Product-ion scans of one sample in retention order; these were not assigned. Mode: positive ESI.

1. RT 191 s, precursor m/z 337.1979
- 93.0612 1
- 119.0474 1
- 121.0940 1
- 159.0803 1
- 163.0725 1
- 165.0480 1
- 169.1041 1
- 177.0465 1
- 179.0000 1
- 191.1062 2
- 241.1144 1
- 285.1809 1
- 289.1012 1
- 290.1553 1
- 321.1942 1
- 335.1461 2
- 335.1836 11
- 337.1985 100

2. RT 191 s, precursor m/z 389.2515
- 125.0948 5
- 137.1294 4
- 157.0499 4
- 163.0719 5
- 168.0674 6
- 189.1183 4
- 209.1177 5
- 218.0938 4
- 219.1105 3
- 220.1433 3
- 233.0802 5
- 235.0536 4
- 310.1532 4
- 333.1663 6
- 333.2179 4
- 387.1786 5
- 387.2340 5
- 389.2486 100

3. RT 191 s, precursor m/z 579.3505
- 89.0541 29
- 133.0827 95
- 146.0910 19
- 155.0960 19
- 166.0854 18
- 177.1136 27
- 188.1075 17
- 221.1362 20
- 337.1978 32
- 365.1368 24
- 366.1403 16
- 367.1428 20
- 367.1711 19
- 367.2222 27
- 576.3358 32
- 577.3085 50
- 577.3295 53
- 579.3420 100

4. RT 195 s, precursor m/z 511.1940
- 139.0735 7
- 153.0902 5
- 155.1008 7
- 163.1072 4
- 177.1110 7
- 225.0699 4
- 245.1169 5
- 251.1229 5
- 267.1546 8
- 325.1783 4
- 405.2227 5
- 409.2211 5
- 495.2268 4
- 508.2987 14
- 509.2218 14
- 509.2712 20
- 509.3040 24
- 511.1934 100

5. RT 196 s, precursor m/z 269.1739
- 83.0635 5
- 131.0814 6
- 149.0579 13
- 149.0938 15
- 149.1269 8
- 152.0873 5
- 159.1134 12
- 161.1292 6
- 167.1055 6
- 177.1248 17
- 179.1420 7
- 195.1362 18
- 209.1174 5
- 214.1002 5
- 217.1203 5
- 230.0763 5
- 250.1464 6
- 269.1733 100

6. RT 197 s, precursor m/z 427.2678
- 99.0381 2
- 125.0558 2
- 135.0760 2
- 155.1031 2
- 179.1078 2
- 190.0901 2
- 209.1156 2
- 306.1639 2
- 319.1313 2
- 335.2227 2
- 351.2062 2
- 369.7015 2
- 381.2287 2
- 391.2213 2
- 409.1111 2
- 425.2162 12
- 425.3109 2
- 427.2661 100

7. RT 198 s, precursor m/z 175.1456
- 79.0468 6
- 93.0621 10
- 105.0270 14
- 114.0996 7
- 119.0287 6
- 120.0940 6
- 125.0558 14
- 133.0996 11
- 134.0625 6
- 136.0422 8
- 143.0699 18
- 147.1152 5
- 152.0502 6
- 152.0745 37
- 159.1127 8
- 161.0804 22
- 165.0759 8
- 175.1452 100

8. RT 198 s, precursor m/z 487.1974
- 153.0504 4
- 177.0495 3
- 178.0606 4
- 233.0778 4
- 245.0906 3
- 249.1432 3
- 251.1586 11
- 261.1097 19
- 263.1251 3
- 275.1100 3
- 307.1336 3
- 325.1425 100
- 326.1452 34
- 327.1522 3
- 471.2591 3
- 485.2036 5
- 485.2680 4
- 487.1930 5

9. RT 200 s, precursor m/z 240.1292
- 105.0284 20
- 163.0724 100
- 164.0748 12

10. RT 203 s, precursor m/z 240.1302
- 105.0283 21
- 163.0724 100
- 164.0755 10

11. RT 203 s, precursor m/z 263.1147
- 261.1091 100
- 263.1142 25

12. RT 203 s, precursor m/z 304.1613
- 81.0636 21
- 83.0790 55
- 99.0760 50
- 157.0561 24
- 166.0533 31
- 191.0603 26
- 197.0088 27
- 210.0775 23
- 215.0204 26
- 219.0910 39
- 225.0892 27
- 245.1102 79
- 247.0863 22
- 269.1045 36
- 286.1503 27
- 287.1163 52
- 295.1520 100
- 304.1570 22

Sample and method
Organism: Homo sapiens
Mass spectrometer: maXis
This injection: clinical group: healthy; material: skin
Dataset: DrugMetabolism
